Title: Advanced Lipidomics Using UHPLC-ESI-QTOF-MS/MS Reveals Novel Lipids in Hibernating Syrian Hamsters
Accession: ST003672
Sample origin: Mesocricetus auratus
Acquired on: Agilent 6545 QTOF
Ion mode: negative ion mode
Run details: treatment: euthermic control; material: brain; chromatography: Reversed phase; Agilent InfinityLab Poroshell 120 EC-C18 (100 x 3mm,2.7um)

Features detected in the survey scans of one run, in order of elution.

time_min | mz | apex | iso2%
12.24 | 900.714 | 3.8e3 | -
12.24 | 833.628 | 3.7e3 | -
12.24 | 852.609 | 2.3e3 | -
12.24 | 878.624 | 2.0e3 | -
12.24 | 982.717 | 1.8e3 | -
12.24 | 882.619 | 1.3e3 | -
12.24 | 885.628 | 1.3e3 | -
12.24 | 299.257 | 1.3e3 | -
12.24 | 917.704 | 1.1e3 | -
12.24 | 934.612 | 1.0e3 | -
12.24 | 383.173 | 8.9e2 | -
12.24 | 627.521 | 8.7e2 | -
12.25 | 883.686 | 1.8e3 | -
12.25 | 988.772 | 4.3e3 | -
12.25 | 1026.774 | 1.9e3 | -
12.25 | 1048.756 | 9.6e2 | -
12.26 | 410.407 | 2.0e3 | -
12.26 | 565.519 | 1.9e3 | -
12.26 | 579.535 | 1.8e3 | 91
12.26 | 1545.974 | 1.5e3 | -
12.26 | 1052.787 | 1.2e3 | -
12.26 | 651.556 | 1.1e3 | -
12.26 | 337.203 | 9.5e2 | -
12.26 | 1567.961 | 9.4e2 | -
12.27 | 928.700 | 4.4e3 | 20
12.27 | 830.587 | 2.9e3 | -
12.27 | 898.733 | 2.0e3 | -
12.27 | 1056.799 | 1.2e3 | -
12.27 | 789.627 | 1.1e3 | -
12.27 | 894.621 | 9.2e2 | -
12.27 | 810.583 | 8.7e2 | -
12.27 | 972.680 | 7.9e2 | -
12.28 | 938.757 | 4.9e3 | 17
12.28 | 954.720 | 4.5e3 | 29
12.28 | 677.570 | 2.7e3 | -
12.28 | 1036.724 | 2.2e3 | -
12.28 | 1010.703 | 1.3e3 | -
12.28 | 758.636 | 7.6e2 | -
12.29 | 902.686 | 4.1e3 | -
12.29 | 926.692 | 3.0e3 | -
12.29 | 1495.959 | 1.9e3 | -
12.29 | 984.687 | 1.6e3 | -
12.29 | 1517.943 | 1.2e3 | -
12.29 | 1046.775 | 8.9e2 | -
12.29 | 1058.706 | 8.5e2 | -
12.29 | 270.251 | 7.9e2 | -
12.29 | 1066.691 | 7.7e2 | -
12.30 | 762.622 | 5.4e3 | 16
12.30 | 626.359 | 3.4e3 | -
12.30 | 695.582 | 2.7e3 | -
12.30 | 648.629 | 1.7e3 | -
12.30 | 1058.812 | 1.0e3 | -
12.30 | 704.585 | 8.6e2 | -
12.30 | 565.438 | 8.4e2 | -
12.30 | 685.609 | 4.7e3 | 27
12.30 | 884.718 | 2.0e3 | -
12.30 | 899.683 | 1.7e3 | -
12.30 | 860.673 | 1.1e3 | -
12.30 | 782.686 | 9.7e2 | -
12.30 | 736.606 | 9.3e2 | -
12.30 | 721.598 | 9.2e2 | -
12.30 | 757.595 | 7.9e2 | -
12.31 | 691.543 | 5.7e3 | 34
12.31 | 755.651 | 1.9e3 | -
12.31 | 1521.977 | 1.8e3 | 58
12.31 | 240.968 | 1.5e3 | -
12.31 | 331.263 | 1.3e3 | -
12.31 | 1543.960 | 1.3e3 | -
12.31 | 658.590 | 1.2e3 | -
12.31 | 1445.944 | 1.0e3 | -
12.32 | 409.404 | 5.8e3 | -
12.32 | 752.675 | 4.0e3 | 18
12.32 | 728.629 | 1.4e3 | -
12.32 | 774.622 | 1.3e3 | -
12.32 | 242.965 | 9.2e2 | -
12.33 | 723.625 | 4.0e3 | -
12.33 | 482.297 | 1.6e3 | -
12.33 | 1032.799 | 1.2e3 | -
12.33 | 704.602 | 9.3e2 | -
12.34 | 697.610 | 5.2e3 | -
12.34 | 729.634 | 3.6e3 | -
12.34 | 670.590 | 2.9e3 | 41
12.34 | 702.614 | 2.6e3 | -
12.34 | 724.639 | 2.6e3 | -
12.34 | 780.635 | 2.5e3 | -
12.34 | 1493.944 | 2.4e3 | -
12.34 | 734.665 | 2.1e3 | -
12.34 | 666.638 | 1.8e3 | -
12.34 | 727.619 | 1.5e3 | -
12.34 | 664.623 | 1.5e3 | -
12.34 | 700.600 | 1.4e3 | -
12.34 | 756.663 | 1.0e3 | -
12.34 | 223.081 | 8.1e2 | -
12.34 | 446.965 | 7.8e2 | -
12.35 | 1471.962 | 3.4e3 | -
12.35 | 779.635 | 2.2e3 | -
12.35 | 748.607 | 2.1e3 | -
12.35 | 902.727 | 1.5e3 | -
12.35 | 732.626 | 1.4e3 | -
12.35 | 905.704 | 9.6e2 | -
12.35 | 760.645 | 9.0e2 | -
12.35 | 843.591 | 7.7e2 | -
12.35 | 842.708 | 4.7e3 | 19
12.35 | 1008.798 | 2.6e3 | -
12.35 | 878.684 | 1.9e3 | 47
12.35 | 871.687 | 1.4e3 | -
12.35 | 982.784 | 1.2e3 | -
12.35 | 139.005 | 8.1e2 | -
12.35 | 340.329 | 7.5e2 | -
12.36 | 866.623 | 5.2e3 | 21
12.36 | 892.639 | 2.9e3 | -
12.36 | 948.627 | 2.7e3 | -
12.36 | 890.687 | 2.3e3 | -
12.36 | 758.607 | 2.2e3 | -
12.36 | 974.643 | 1.7e3 | -
12.36 | 914.728 | 1.2e3 | -
12.36 | 917.703 | 1.2e3 | -
12.36 | 892.684 | 1.1e3 | -
12.36 | 1034.812 | 1.1e3 | -
12.36 | 845.671 | 9.5e2 | -
12.36 | 1040.801 | 8.7e2 | -
12.36 | 678.638 | 7.4e2 | -
12.36 | 1112.634 | 7.3e2 | -
12.37 | 1497.977 | 2.6e3 | -
12.37 | 1421.946 | 2.1e3 | -
12.37 | 875.720 | 1.9e3 | -
12.37 | 1519.960 | 1.8e3 | -
12.37 | 1443.928 | 1.3e3 | -
12.37 | 621.581 | 1.3e3 | -
12.37 | 1030.629 | 1.1e3 | -
12.37 | 814.632 | 9.3e2 | -
12.37 | 353.201 | 9.2e2 | -
12.37 | 194.081 | 8.1e2 | -
12.38 | 1016.804 | 2.6e3 | -
12.38 | 269.211 | 1.9e3 | -
12.38 | 1547.993 | 1.1e3 | -
12.38 | 822.638 | 9.1e2 | -
12.38 | 127.054 | 8.4e2 | -
12.38 | 499.274 | 7.7e2 | -
12.39 | 1042.819 | 2.4e3 | -
12.39 | 1469.944 | 2.0e3 | -
12.39 | 433.317 | 1.2e3 | -
12.39 | 309.279 | 4.3e3 | -
12.39 | 641.527 | 2.9e3 | 42
12.39 | 1447.962 | 2.8e3 | -
12.39 | 694.481 | 1.2e3 | -
12.39 | 399.311 | 1.2e3 | -
12.39 | 294.179 | 1.2e3 | -
12.40 | 886.733 | 9.4e2 | -
12.41 | 729.605 | 9.5e2 | -
12.41 | 611.275 | 8.4e2 | -
12.42 | 338.238 | 1.1e3 | -
12.42 | 310.282 | 9.9e2 | -
12.42 | 787.636 | 7.7e2 | -
12.43 | 685.554 | 4.3e3 | 42
12.43 | 659.537 | 2.7e3 | 42
12.43 | 796.701 | 9.6e2 | -
12.43 | 1545.976 | 9.6e2 | -
12.43 | 737.684 | 8.3e2 | -
12.43 | 451.328 | 8.2e2 | -
12.43 | 772.654 | 7.9e2 | -
12.44 | 1523.990 | 1.9e3 | 47
12.44 | 325.149 | 1.3e3 | -
12.44 | 711.570 | 1.5e3 | -
12.44 | 898.734 | 8.0e2 | -
12.45 | 696.650 | 6.1e3 | 12
12.45 | 766.691 | 1.5e3 | -
12.45 | 699.626 | 1.3e3 | -
12.45 | 1080.819 | 1.1e3 | -
12.45 | 742.650 | 9.0e2 | -
12.46 | 734.665 | 3.3e3 | -
12.46 | 692.654 | 2.9e3 | -
12.46 | 652.605 | 1.5e3 | -
12.47 | 1018.819 | 5.0e3 | 24
12.47 | 666.639 | 4.2e3 | -
12.47 | 1473.976 | 2.5e3 | -
12.47 | 1496.963 | 1.6e3 | -
12.47 | 770.685 | 1.2e3 | -
12.47 | 716.629 | 1.1e3 | -
12.47 | 761.628 | 8.2e2 | -
12.47 | 288.994 | 8.2e2 | -
12.47 | 769.669 | 8.0e2 | -
12.48 | 885.702 | 3.3e3 | -
12.48 | 746.640 | 2.2e3 | 38
12.48 | 773.661 | 2.0e3 | -
12.48 | 743.649 | 2.0e3 | -
12.48 | 482.320 | 1.9e3 | -
12.48 | 889.698 | 1.2e3 | -
12.48 | 738.655 | 1.1e3 | -
12.48 | 861.661 | 1.1e3 | -
12.49 | 740.676 | 5.0e3 | -
12.49 | 762.623 | 2.9e3 | -
12.49 | 856.724 | 2.5e3 | -
12.49 | 794.656 | 1.9e3 | -
12.49 | 482.297 | 1.8e3 | -
12.49 | 824.658 | 1.2e3 | -
12.49 | 892.700 | 1.2e3 | -
12.49 | 888.682 | 1.2e3 | -
12.49 | 648.629 | 9.6e2 | -
12.49 | 916.743 | 8.1e2 | -
